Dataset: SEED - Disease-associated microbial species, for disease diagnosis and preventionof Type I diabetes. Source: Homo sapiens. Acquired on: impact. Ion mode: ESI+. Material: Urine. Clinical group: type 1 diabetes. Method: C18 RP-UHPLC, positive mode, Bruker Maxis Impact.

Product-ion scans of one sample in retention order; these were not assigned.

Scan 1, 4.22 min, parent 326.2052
183.106 / 10000, 165.095 / 7939, 85.031 / 4983, 267.129 / 1810, 326.206 / 1227, 184.110 / 875, 144.105 / 815, 166.098 / 776, 268.134 / 188, 86.035 / 159, 261.107 / 129, 109.031 / 122, 81.036 / 118, 129.079 / 118

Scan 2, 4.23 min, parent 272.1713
167.089 / 10000, 152.065 / 1329, 165.074 / 1300, 168.093 / 1257, 166.080 / 658, 155.089 / 304, 153.069 / 179, 88.078 / 132

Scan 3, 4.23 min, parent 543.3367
167.089 / 10000, 272.171 / 2502, 168.093 / 1395, 183.085 / 802, 88.078 / 579, 273.175 / 475, 155.089 / 217, 165.074 / 124, 184.088 / 119, 152.066 / 107

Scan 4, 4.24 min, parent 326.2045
183.106 / 10000, 165.095 / 8721, 85.031 / 5093, 267.129 / 1768, 326.205 / 1263, 184.110 / 1027, 144.105 / 870, 166.098 / 772, 86.035 / 241, 268.135 / 240, 145.106 / 153, 109.031 / 152, 129.078 / 137

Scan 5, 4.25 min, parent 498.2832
287.208 / 10000, 288.211 / 2137, 269.196 / 1678, 141.021 / 1111, 229.164 / 729, 251.185 / 546, 371.085 / 401, 205.126 / 318, 162.117 / 308, 270.199 / 295, 327.094 / 256, 289.216 / 248, 198.970 / 244, 271.211 / 232

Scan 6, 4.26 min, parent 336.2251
85.031 / 10000, 147.120 / 3357, 336.226 / 2478, 105.072 / 1748, 133.104 / 1179, 144.106 / 1177, 277.149 / 1174, 175.114 / 1037, 119.088 / 928, 91.057 / 902, 133.068 / 767, 157.053 / 732, 131.089 / 583, 86.034 / 532

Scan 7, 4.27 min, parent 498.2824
287.207 / 10000, 288.210 / 2479, 269.196 / 1793, 141.021 / 1418, 371.083 / 823, 229.164 / 781, 327.092 / 697, 198.969 / 644, 251.185 / 615, 270.199 / 459, 242.960 / 435, 305.182 / 326, 305.219 / 285, 213.169 / 256

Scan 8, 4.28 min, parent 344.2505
123.119 / 10000, 344.251 / 7710, 81.072 / 4626, 141.130 / 4248, 144.104 / 2081, 124.122 / 1010, 85.031 / 900, 67.056 / 883, 285.176 / 477, 105.035 / 417, 95.087 / 406, 142.134 / 406, 83.090 / 365, 129.081 / 311

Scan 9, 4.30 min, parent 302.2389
85.031 / 10000, 302.239 / 2930, 243.164 / 2306, 144.104 / 1265, 86.034 / 449, 159.141 / 431, 244.167 / 226, 123.119 / 196, 129.081 / 146, 141.130 / 141, 145.107 / 104, 113.135 / 101

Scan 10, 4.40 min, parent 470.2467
127.112 / 10000, 109.102 / 4941, 167.087 / 2383, 249.112 / 1638, 128.115 / 933, 294.113 / 536, 250.119 / 514, 111.116 / 483, 371.225 / 467, 168.090 / 463, 317.143 / 378, 69.072 / 345, 228.969 / 321, 110.104 / 294

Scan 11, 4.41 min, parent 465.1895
167.087 / 10000, 168.090 / 1440, 127.113 / 1313, 271.208 / 829, 289.217 / 795, 109.102 / 662, 331.230 / 542, 289.143 / 478, 165.072 / 353, 152.062 / 334, 290.220 / 216, 349.243 / 182, 335.241 / 179, 195.103 / 157

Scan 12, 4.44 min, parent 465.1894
167.086 / 10000, 127.112 / 4180, 109.102 / 2404, 168.090 / 1833, 289.145 / 1578, 335.240 / 962, 331.230 / 754, 289.218 / 674, 289.108 / 623, 271.206 / 613, 353.251 / 608, 269.191 / 565, 211.147 / 519, 287.163 / 479

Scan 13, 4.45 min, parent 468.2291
127.112 / 10000, 109.101 / 5586, 167.086 / 2095, 128.117 / 813, 168.089 / 634, 289.107 / 620, 317.138 / 613, 371.223 / 575, 211.148 / 563, 289.143 / 516, 293.127 / 516, 69.071 / 482, 110.105 / 482, 289.218 / 457

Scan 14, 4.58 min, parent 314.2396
85.031 / 10000, 314.241 / 1882, 255.164 / 1868, 144.104 / 1152, 157.053 / 1147, 153.130 / 930, 171.142 / 627, 86.033 / 451, 149.063 / 323, 77.008 / 266, 256.168 / 226, 73.030 / 190, 135.119 / 179, 83.088 / 153

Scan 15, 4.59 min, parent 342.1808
219.179 / 10000, 199.083 / 3560, 181.072 / 3284, 85.031 / 2632, 220.183 / 1555, 283.106 / 1255, 203.146 / 1227, 162.116 / 622, 342.179 / 549, 155.092 / 395, 200.086 / 370, 129.002 / 342, 221.187 / 292, 144.103 / 279

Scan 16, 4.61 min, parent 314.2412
85.031 / 10000, 314.242 / 2323, 255.165 / 2101, 149.063 / 1302, 144.106 / 1162, 153.132 / 967, 171.142 / 853, 157.054 / 714, 105.035 / 605, 77.008 / 555, 135.121 / 444, 107.088 / 423, 86.035 / 402, 131.091 / 321

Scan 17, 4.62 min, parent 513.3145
165.095 / 10000, 513.315 / 3462, 303.204 / 1189, 333.215 / 901, 166.098 / 846, 130.089 / 823, 85.031 / 797, 144.105 / 736, 141.022 / 651, 321.215 / 628, 167.075 / 378, 133.104 / 358, 203.185 / 324, 189.169 / 321

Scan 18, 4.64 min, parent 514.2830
165.096 / 10000, 303.206 / 5308, 166.100 / 1086, 304.208 / 1035, 141.022 / 607, 149.100 / 487, 85.031 / 474, 321.217 / 468, 285.195 / 414, 187.118 / 357, 167.075 / 328, 333.218 / 305, 130.090 / 296, 147.084 / 290

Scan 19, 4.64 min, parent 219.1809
203.150 / 10000, 219.181 / 7920, 133.105 / 2472, 121.105 / 2329, 161.101 / 2323, 119.089 / 1790, 105.074 / 1776, 161.138 / 1125, 147.123 / 1093, 187.119 / 1086, 175.154 / 930, 145.105 / 924, 135.121 / 800, 204.152 / 775

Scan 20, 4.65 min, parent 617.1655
133.090 / 10000, 177.118 / 5654, 89.063 / 5288, 124.084 / 3369, 102.071 / 2656, 146.098 / 1819, 155.104 / 1757, 221.145 / 1562, 144.081 / 1415, 80.058 / 1121, 166.095 / 854, 87.047 / 838, 197.087 / 793, 199.132 / 740

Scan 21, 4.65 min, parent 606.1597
133.090 / 10000, 89.063 / 5264, 177.118 / 4917, 124.085 / 3577, 102.071 / 2355, 103.042 / 2317, 146.099 / 2042, 87.048 / 1569, 155.104 / 1458, 221.145 / 1406, 144.082 / 1204, 131.074 / 923, 73.033 / 866, 80.058 / 833

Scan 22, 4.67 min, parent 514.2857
165.097 / 10000, 303.208 / 6001, 304.212 / 1187, 166.101 / 1129, 141.023 / 711, 321.218 / 646, 149.101 / 595, 285.197 / 510, 133.091 / 450, 357.218 / 392, 342.277 / 370, 187.117 / 361, 89.063 / 336, 167.076 / 323

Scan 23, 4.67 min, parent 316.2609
85.032 / 10000, 316.262 / 2576, 149.065 / 1699, 257.184 / 1497, 144.107 / 1124, 213.081 / 864, 137.138 / 683, 171.145 / 683, 153.135 / 667, 255.168 / 434, 105.038 / 402, 155.150 / 344, 314.245 / 307, 145.108 / 287

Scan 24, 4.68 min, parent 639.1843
133.091 / 10000, 177.119 / 5444, 89.063 / 4785, 461.343 / 3799, 124.085 / 3074, 102.072 / 2473, 221.147 / 1915, 146.099 / 1909, 155.105 / 1699, 637.382 / 1322, 80.058 / 1176, 103.043 / 1111, 144.082 / 1110, 87.048 / 1057

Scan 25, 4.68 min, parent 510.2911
165.097 / 10000, 303.208 / 8672, 299.213 / 5908, 171.123 / 5215, 253.204 / 3674, 189.135 / 3459, 271.216 / 3035, 133.091 / 1366, 141.023 / 1077, 300.217 / 1060, 254.209 / 921, 89.064 / 807, 145.107 / 773, 149.102 / 707

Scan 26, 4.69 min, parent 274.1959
169.112 / 10000, 95.090 / 9233, 81.074 / 6294, 161.139 / 5400, 137.138 / 3755, 135.122 / 3484, 119.090 / 2766, 93.074 / 2625, 85.015 / 2108, 109.105 / 1953, 133.108 / 1809, 105.074 / 1615, 127.027 / 1509, 69.074 / 1439

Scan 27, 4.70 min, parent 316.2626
85.033 / 10000, 316.263 / 2925, 149.066 / 2837, 257.187 / 2206, 179.078 / 1470, 144.108 / 1401, 105.038 / 1088, 133.072 / 856, 137.139 / 743, 86.036 / 580, 151.080 / 494, 150.069 / 484, 314.241 / 474, 105.075 / 464

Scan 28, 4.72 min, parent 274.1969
169.113 / 10000, 95.090 / 8774, 81.074 / 6348, 161.140 / 5562, 119.091 / 4885, 135.122 / 4089, 137.138 / 4001, 133.108 / 2549, 167.095 / 2244, 229.136 / 1847, 69.074 / 1791, 109.106 / 1774, 93.075 / 1575, 91.058 / 1407

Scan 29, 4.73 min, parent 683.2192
133.092 / 10000, 177.121 / 5938, 89.064 / 5278, 124.087 / 3020, 102.073 / 2482, 146.101 / 2102, 221.149 / 1841, 103.044 / 1694, 155.107 / 1653, 87.049 / 1129, 199.135 / 901, 168.115 / 887, 131.076 / 800, 80.059 / 786

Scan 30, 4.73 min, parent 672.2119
133.092 / 10000, 177.121 / 5669, 89.064 / 5107, 103.044 / 3845, 124.087 / 3076, 102.073 / 2435, 146.101 / 2363, 221.149 / 1556, 155.107 / 1412, 87.049 / 1302, 80.059 / 961, 131.076 / 908, 168.115 / 878, 73.033 / 775

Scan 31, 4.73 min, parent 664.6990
133.092 / 10000, 103.044 / 5601, 177.121 / 5596, 89.064 / 5259, 124.087 / 3555, 102.073 / 2700, 146.101 / 2443, 221.149 / 1652, 87.049 / 1526, 131.076 / 1312, 155.107 / 1273, 168.115 / 1030, 147.073 / 983, 80.059 / 924

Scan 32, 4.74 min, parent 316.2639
85.033 / 10000, 316.264 / 2466, 257.188 / 2128, 179.079 / 1545, 144.110 / 908, 149.066 / 807, 133.071 / 548, 173.163 / 440, 134.077 / 420, 105.074 / 386, 86.035 / 382, 105.038 / 321, 151.083 / 284, 162.075 / 279

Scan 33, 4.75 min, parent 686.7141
133.092 / 10000, 177.121 / 6050, 89.064 / 5376, 103.044 / 4675, 124.087 / 3284, 146.101 / 2568, 102.073 / 2352, 221.150 / 1887, 155.107 / 1388, 87.049 / 1349, 168.115 / 1143, 131.076 / 927, 147.072 / 902, 175.105 / 872

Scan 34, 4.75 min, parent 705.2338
133.092 / 10000, 177.121 / 5903, 89.064 / 5059, 124.087 / 3198, 102.073 / 2405, 103.044 / 2213, 146.101 / 2036, 221.149 / 2007, 155.107 / 1558, 87.049 / 1226, 702.679 / 1110, 168.115 / 1054, 131.077 / 967, 199.135 / 941

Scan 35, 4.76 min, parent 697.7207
133.092 / 10000, 177.121 / 5747, 89.064 / 5117, 103.044 / 4084, 124.087 / 3503, 102.073 / 2600, 146.101 / 2401, 221.149 / 1915, 155.107 / 1593, 87.049 / 1431, 168.115 / 1196, 131.076 / 963, 175.105 / 948, 695.166 / 883

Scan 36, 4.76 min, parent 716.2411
133.092 / 10000, 177.121 / 6123, 89.064 / 4685, 124.087 / 2881, 102.073 / 2181, 146.101 / 2157, 221.149 / 2112, 103.044 / 1638, 155.107 / 1443, 87.049 / 1214, 713.684 / 1155, 713.936 / 1057, 168.116 / 933, 199.135 / 927

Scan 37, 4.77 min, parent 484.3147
255.223 / 10000, 273.234 / 4697, 256.226 / 2290, 141.025 / 1755, 215.189 / 1368, 274.238 / 1118, 145.108 / 840, 147.124 / 715, 173.141 / 691, 159.124 / 622, 199.157 / 616, 291.246 / 457, 135.123 / 436, 161.140 / 395

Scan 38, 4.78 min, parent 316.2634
85.033 / 10000, 316.264 / 3555, 257.188 / 2722, 99.049 / 1638, 179.079 / 1519, 149.065 / 1438, 144.108 / 1183, 86.036 / 829, 105.039 / 698, 133.071 / 596, 162.074 / 493, 180.081 / 415, 98.980 / 410, 145.110 / 387

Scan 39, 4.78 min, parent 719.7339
133.092 / 10000, 177.120 / 5801, 89.064 / 4868, 103.044 / 4165, 124.087 / 3113, 146.101 / 2563, 102.073 / 2211, 221.149 / 2036, 87.049 / 1384, 155.106 / 1260, 168.115 / 1207, 131.076 / 1172, 717.426 / 958, 147.072 / 940

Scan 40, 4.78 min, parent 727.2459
133.092 / 10000, 177.120 / 5762, 89.064 / 4968, 103.044 / 3506, 124.087 / 3254, 724.692 / 2358, 146.101 / 2305, 102.073 / 2130, 221.149 / 1793, 724.942 / 1665, 724.440 / 1442, 155.107 / 1383, 87.048 / 1379, 131.076 / 1056

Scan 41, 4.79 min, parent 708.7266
133.092 / 10000, 177.120 / 5933, 103.044 / 5542, 89.064 / 4778, 124.086 / 3469, 146.101 / 2744, 102.073 / 2433, 221.149 / 1771, 87.048 / 1611, 155.107 / 1420, 168.115 / 1312, 147.071 / 1154, 131.076 / 1030, 706.171 / 955

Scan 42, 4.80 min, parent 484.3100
255.221 / 10000, 273.232 / 4985, 256.224 / 2292, 141.023 / 1849, 215.188 / 1263, 274.236 / 1031, 145.107 / 787, 147.123 / 676, 199.156 / 648, 173.139 / 571, 291.244 / 552, 159.123 / 543, 135.122 / 457, 161.139 / 387

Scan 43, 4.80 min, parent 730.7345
133.091 / 10000, 177.119 / 5688, 103.043 / 5059, 89.063 / 4875, 124.086 / 3269, 146.099 / 2452, 102.072 / 1929, 221.148 / 1758, 87.048 / 1636, 168.114 / 1348, 147.071 / 1160, 131.075 / 1102, 155.105 / 1069, 728.181 / 967

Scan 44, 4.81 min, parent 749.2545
133.091 / 10000, 177.119 / 5698, 89.064 / 4961, 103.043 / 3508, 124.086 / 3003, 221.147 / 2095, 746.701 / 2074, 102.072 / 2046, 146.099 / 1990, 746.952 / 1824, 87.048 / 1429, 746.450 / 1425, 155.105 / 1311, 131.075 / 1049

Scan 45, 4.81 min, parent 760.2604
133.091 / 10000, 177.119 / 5967, 89.063 / 5024, 124.086 / 2854, 103.043 / 2671, 102.072 / 2218, 757.707 / 2140, 146.100 / 2042, 221.147 / 2032, 155.105 / 1685, 757.959 / 1632, 757.457 / 1379, 87.048 / 1375, 168.114 / 1093

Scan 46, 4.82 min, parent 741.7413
133.091 / 10000, 177.119 / 6206, 103.043 / 5869, 89.064 / 4861, 124.086 / 3337, 146.100 / 2607, 102.072 / 2401, 221.146 / 2051, 87.048 / 1764, 131.075 / 1327, 168.114 / 1201, 155.105 / 1109, 147.071 / 1007, 117.096 / 959

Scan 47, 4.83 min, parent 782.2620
133.088 / 10000, 177.116 / 5835, 89.062 / 4917, 103.041 / 2581, 779.707 / 2551, 124.084 / 2512, 779.958 / 2157, 146.097 / 2062, 102.070 / 1851, 221.143 / 1827, 779.458 / 1589, 155.102 / 1337, 87.046 / 1334, 780.209 / 1223

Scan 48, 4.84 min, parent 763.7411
133.089 / 10000, 177.116 / 5557, 103.041 / 5151, 89.062 / 4500, 124.083 / 3354, 146.097 / 2590, 102.070 / 2072, 221.143 / 1816, 87.046 / 1576, 168.111 / 1356, 131.073 / 1353, 155.103 / 1225, 147.068 / 1104, 117.094 / 884

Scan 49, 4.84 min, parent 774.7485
133.089 / 10000, 177.116 / 6123, 89.062 / 4875, 103.041 / 4580, 124.083 / 3081, 146.097 / 2474, 102.070 / 2097, 221.143 / 1980, 87.046 / 1440, 131.073 / 1270, 155.102 / 1221, 168.110 / 1195, 147.068 / 1059, 175.099 / 1041

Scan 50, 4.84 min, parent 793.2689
133.089 / 10000, 177.116 / 5977, 89.062 / 4189, 790.715 / 3113, 103.041 / 2788, 124.083 / 2739, 790.964 / 2573, 146.097 / 2111, 221.143 / 2050, 790.464 / 2025, 791.216 / 1682, 102.070 / 1648, 155.103 / 1492, 87.046 / 1227

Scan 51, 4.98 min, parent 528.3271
299.243 / 10000, 281.231 / 3052, 300.246 / 2581, 317.255 / 1951, 133.088 / 1816, 89.061 / 1610, 506.288 / 1223, 124.082 / 1118, 103.041 / 955, 257.232 / 917, 177.115 / 884, 271.245 / 777, 282.234 / 765, 141.021 / 735

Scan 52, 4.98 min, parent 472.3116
472.314 / 10000, 454.301 / 4194, 455.306 / 1111, 133.095 / 203, 203.183 / 195, 119.088 / 194, 109.104 / 188, 98.024 / 173, 454.234 / 162, 456.303 / 159, 135.117 / 154, 80.057 / 145, 89.063 / 145, 161.135 / 145

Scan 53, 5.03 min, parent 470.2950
470.296 / 10000, 454.302 / 732, 449.281 / 157, 413.275 / 143, 455.305 / 122, 395.259 / 116, 309.259 / 99, 468.281 / 92, 450.281 / 88, 161.133 / 84, 414.298 / 74, 442.267 / 62, 449.776 / 62, 460.287 / 61

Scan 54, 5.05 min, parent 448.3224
309.269 / 10000, 355.276 / 4905, 145.106 / 3914, 310.273 / 2725, 337.265 / 2698, 149.137 / 1772, 199.155 / 1313, 147.121 / 1172, 356.280 / 1128, 201.170 / 1105, 215.187 / 1008, 213.172 / 982, 319.254 / 959, 227.187 / 945

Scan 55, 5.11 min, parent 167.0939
165.077 / 10000, 152.069 / 8701, 84.964 / 3809, 167.093 / 1727, 128.066 / 923, 141.077 / 878, 153.074 / 740, 115.059 / 700, 102.976 / 580

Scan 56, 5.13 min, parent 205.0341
84.964 / 10000, 98.991 / 5488, 117.002 / 3081, 144.999 / 2717, 163.010 / 1624, 102.976 / 1511, 135.014 / 1384, 181.021 / 983, 153.028 / 562, 120.985 / 512, 120.002 / 496

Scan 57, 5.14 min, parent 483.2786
162.120 / 10000, 255.222 / 1489, 424.199 / 1161, 163.123 / 1080, 322.164 / 525, 273.237 / 421, 425.203 / 392, 141.026 / 379, 103.045 / 325, 145.108 / 324, 340.172 / 309, 85.034 / 255, 147.124 / 192, 133.107 / 187

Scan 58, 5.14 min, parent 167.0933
165.077 / 10000, 152.069 / 8315, 84.964 / 4443, 167.092 / 2063, 141.077 / 1353, 128.070 / 1081, 153.071 / 1008, 102.975 / 699, 115.059 / 496, 151.066 / 423

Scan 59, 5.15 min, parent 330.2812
149.067 / 10000, 85.034 / 3176, 105.038 / 2698, 268.133 / 2512, 238.121 / 2166, 298.147 / 2014, 257.129 / 1144, 245.130 / 1022, 330.278 / 1000, 99.049 / 981, 259.129 / 897, 275.144 / 753, 271.205 / 687, 217.116 / 627

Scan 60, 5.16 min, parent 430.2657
219.185 / 10000, 177.136 / 7461, 163.119 / 4556, 121.070 / 1565, 141.025 / 1321, 220.188 / 1292, 178.138 / 1281, 356.282 / 850, 164.124 / 776, 337.269 / 760, 412.304 / 751, 191.151 / 622, 323.290 / 585, 213.174 / 481

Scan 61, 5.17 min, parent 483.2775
162.120 / 10000, 255.222 / 3306, 424.200 / 1198, 273.234 / 1109, 163.125 / 1094, 141.025 / 886, 173.140 / 828, 256.225 / 671, 425.201 / 576, 135.125 / 556, 213.175 / 544, 159.125 / 522, 103.043 / 513, 147.126 / 461

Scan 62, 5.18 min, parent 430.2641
219.184 / 10000, 177.135 / 8384, 163.120 / 5244, 220.188 / 2186, 121.071 / 2067, 141.025 / 1729, 356.285 / 1685, 337.266 / 1466, 191.151 / 1433, 412.308 / 1087, 323.292 / 1068, 213.172 / 995, 355.279 / 980, 158.088 / 952

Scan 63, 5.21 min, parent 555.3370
555.337 / 10000, 333.222 / 2795, 85.033 / 2776, 130.092 / 1633, 144.108 / 1208, 189.172 / 871, 203.188 / 695, 119.091 / 694, 274.123 / 689, 183.074 / 645, 334.224 / 579, 122.033 / 546, 133.107 / 499, 164.045 / 455

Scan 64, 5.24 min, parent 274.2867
274.287 / 10000, 256.276 / 1788, 158.935 / 1356, 106.090 / 1073, 176.945 / 933, 88.079 / 831, 167.092 / 826, 194.957 / 806, 84.964 / 744, 250.952 / 604, 234.965 / 497, 232.940 / 413, 70.069 / 247, 222.954 / 244

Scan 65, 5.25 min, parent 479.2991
123.061 / 10000, 438.318 / 4204, 347.248 / 3357, 304.241 / 2061, 302.228 / 2017, 258.232 / 1593, 217.167 / 1561, 330.221 / 1504, 286.226 / 1384, 284.220 / 1194, 439.323 / 948, 162.063 / 942, 303.249 / 923, 207.083 / 859

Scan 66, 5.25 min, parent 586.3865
357.295 / 10000, 141.024 / 2939, 358.300 / 2800, 339.285 / 900, 161.141 / 654, 415.306 / 512, 135.122 / 471, 221.158 / 457, 359.302 / 447, 159.036 / 424, 215.191 / 401, 355.282 / 392, 247.182 / 382, 321.268 / 334

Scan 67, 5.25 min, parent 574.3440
416.337 / 10000, 417.339 / 3203, 341.301 / 3020, 323.290 / 2343, 342.304 / 1125, 324.293 / 854, 518.239 / 773, 76.044 / 607, 213.173 / 408, 418.342 / 389, 149.140 / 330, 215.190 / 328, 511.232 / 297, 337.124 / 283

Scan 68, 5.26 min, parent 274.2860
274.286 / 10000, 256.277 / 1577, 158.934 / 1254, 176.945 / 1192, 88.081 / 1168, 194.958 / 920, 234.964 / 768, 106.090 / 710, 167.091 / 496, 84.963 / 451, 117.001 / 451, 232.938 / 386, 102.094 / 365, 230.255 / 351

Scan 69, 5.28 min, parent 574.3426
416.335 / 10000, 417.338 / 3101, 323.289 / 2637, 341.301 / 2368, 131.076 / 853, 342.304 / 777, 418.338 / 760, 324.288 / 742, 76.043 / 523, 213.175 / 448, 142.945 / 415, 133.091 / 410, 149.137 / 396, 339.279 / 372

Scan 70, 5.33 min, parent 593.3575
180.109 / 10000, 303.183 / 4736, 304.186 / 1010, 438.318 / 773, 343.179 / 718, 468.270 / 652, 181.113 / 640, 124.082 / 557, 344.187 / 453, 472.296 / 356, 470.284 / 347, 531.267 / 225, 570.268 / 220, 305.196 / 190

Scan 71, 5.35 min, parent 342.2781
99.048 / 10000, 342.280 / 1827, 85.032 / 1229, 283.202 / 767, 71.053 / 486, 83.088 / 349, 100.051 / 329, 181.167 / 324, 158.125 / 316, 199.178 / 257, 69.074 / 256, 105.035 / 216, 144.109 / 197, 99.026 / 164

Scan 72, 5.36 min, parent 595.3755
180.109 / 10000, 303.184 / 2756, 181.113 / 1110, 304.186 / 529, 305.198 / 463, 438.317 / 377, 470.283 / 271, 124.082 / 257, 126.096 / 238, 343.180 / 180, 472.289 / 177, 344.185 / 173, 464.299 / 167, 468.266 / 149

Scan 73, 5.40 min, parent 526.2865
287.212 / 10000, 463.252 / 3442, 191.114 / 3318, 205.130 / 2896, 141.023 / 2177, 288.216 / 1984, 245.163 / 1842, 464.256 / 884, 217.130 / 858, 159.035 / 755, 367.153 / 548, 206.133 / 413, 165.097 / 399, 246.165 / 382

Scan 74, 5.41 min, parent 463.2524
191.114 / 10000, 141.024 / 5752, 205.130 / 5688, 287.212 / 4185, 217.130 / 3074, 245.164 / 2206, 192.117 / 1838, 165.098 / 1394, 288.215 / 1033, 231.145 / 994, 218.135 / 980, 113.028 / 938, 149.065 / 858, 175.083 / 835

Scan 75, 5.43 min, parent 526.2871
287.212 / 10000, 191.114 / 3728, 205.130 / 3362, 463.253 / 3010, 141.023 / 2659, 245.163 / 2363, 288.215 / 2294, 217.131 / 1017, 464.254 / 961, 159.035 / 881, 367.156 / 622, 165.097 / 541, 246.166 / 497, 206.134 / 485

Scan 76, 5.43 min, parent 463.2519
191.114 / 10000, 205.130 / 7070, 287.213 / 4990, 217.130 / 4846, 141.023 / 4797, 245.164 / 2169, 192.117 / 1764, 165.098 / 1632, 206.135 / 1506, 113.028 / 1500, 231.146 / 1326, 149.064 / 1194, 85.032 / 1122, 250.947 / 1057

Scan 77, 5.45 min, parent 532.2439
355.203 / 10000, 532.246 / 3512, 309.194 / 3346, 356.206 / 2335, 485.233 / 1036, 373.210 / 579, 310.201 / 514, 368.147 / 402, 199.028 / 326, 486.238 / 316, 357.207 / 306, 327.205 / 241, 337.118 / 225, 300.935 / 190

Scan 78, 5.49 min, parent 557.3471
557.347 / 10000, 335.235 / 3896, 85.032 / 2174, 144.107 / 1047, 130.091 / 1034, 336.237 / 905, 164.043 / 824, 135.123 / 655, 122.032 / 575, 233.195 / 525, 251.209 / 497, 274.119 / 480, 380.293 / 478, 148.103 / 464

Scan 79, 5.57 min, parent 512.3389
283.252 / 10000, 301.261 / 9746, 284.257 / 2214, 302.267 / 1689, 341.263 / 883, 257.231 / 865, 147.121 / 825, 219.185 / 640, 187.151 / 577, 284.224 / 490, 175.154 / 484, 191.149 / 473

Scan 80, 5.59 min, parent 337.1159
250.947 / 10000, 232.936 / 8286, 337.117 / 6621, 214.924 / 5444, 158.933 / 4985, 194.955 / 2426, 176.945 / 2299, 222.951 / 2172, 204.938 / 2086, 258.972 / 1995, 268.955 / 1924, 84.963 / 1421, 186.928 / 1337, 254.937 / 743

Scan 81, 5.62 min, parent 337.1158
250.947 / 10000, 232.936 / 6646, 337.116 / 6138, 214.925 / 4692, 158.933 / 4238, 176.944 / 4094, 222.949 / 2883, 186.928 / 2744, 204.938 / 1820, 194.953 / 1765, 258.971 / 1324, 84.963 / 1088, 276.985 / 762, 140.921 / 695

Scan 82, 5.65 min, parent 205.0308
84.963 / 10000, 98.990 / 3813, 117.001 / 2256, 163.007 / 2023, 102.973 / 1995, 135.013 / 1752, 144.998 / 1589, 153.022 / 643, 85.965 / 498, 181.018 / 378, 120.982 / 300, 101.987 / 272

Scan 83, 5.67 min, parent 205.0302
84.963 / 10000, 98.989 / 5732, 163.008 / 5234, 144.996 / 3547, 102.973 / 3203, 117.000 / 2727, 135.011 / 2551, 120.985 / 831, 153.021 / 732, 181.022 / 651, 81.964 / 500

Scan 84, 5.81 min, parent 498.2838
149.100 / 10000, 437.205 / 3052, 150.103 / 1108, 438.208 / 810, 305.219 / 797, 151.112 / 271, 143.005 / 226, 439.208 / 170, 306.223 / 120, 159.031 / 115, 161.014 / 110, 123.121 / 104

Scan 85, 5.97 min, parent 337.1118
337.112 / 10000, 250.943 / 2219, 232.932 / 1758, 279.106 / 1680, 158.931 / 1421, 214.921 / 1320, 176.942 / 796, 222.946 / 636, 194.953 / 620, 204.939 / 493, 84.962 / 385, 186.924 / 361, 258.971 / 294, 268.958 / 230

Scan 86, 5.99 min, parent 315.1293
149.062 / 10000, 105.036 / 3621, 158.931 / 1306, 176.942 / 1268, 250.944 / 919, 194.952 / 811, 150.066 / 688, 84.961 / 651, 214.925 / 637, 204.936 / 514, 232.931 / 504, 260.966 / 457, 222.944 / 396, 159.024 / 387

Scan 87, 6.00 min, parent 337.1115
337.112 / 10000, 250.944 / 4836, 232.931 / 4321, 214.923 / 2563, 158.932 / 2089, 84.963 / 1404, 222.947 / 1381, 176.940 / 1271, 194.953 / 1179, 186.926 / 1075, 279.103 / 972, 204.937 / 936, 268.955 / 626, 170.932 / 390

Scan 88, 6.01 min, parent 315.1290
149.063 / 10000, 105.036 / 3865, 158.931 / 1289, 150.063 / 974, 222.950 / 853, 250.947 / 786, 232.933 / 613, 186.926 / 525, 204.940 / 521, 214.917 / 433, 176.944 / 345

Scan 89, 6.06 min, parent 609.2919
549.259 / 10000, 233.012 / 6890, 251.022 / 3906, 507.235 / 3552, 525.248 / 3530, 550.259 / 3071, 209.010 / 2913, 567.267 / 2646, 447.214 / 2347, 293.034 / 2271, 190.999 / 1765, 526.247 / 1417, 465.229 / 1283, 489.226 / 1259

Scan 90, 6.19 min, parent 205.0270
84.962 / 10000, 98.988 / 3652, 116.998 / 2566, 163.006 / 2448, 102.972 / 2037, 144.994 / 2025, 135.009 / 1956, 153.019 / 731, 181.017 / 361, 81.960 / 316

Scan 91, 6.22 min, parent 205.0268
84.961 / 10000, 98.987 / 5996, 144.994 / 3682, 135.008 / 3149, 116.998 / 2910, 163.005 / 2803, 102.970 / 1545, 153.021 / 1288, 120.983 / 1066, 81.962 / 760, 138.994 / 707, 181.016 / 551, 85.965 / 461, 56.969 / 455
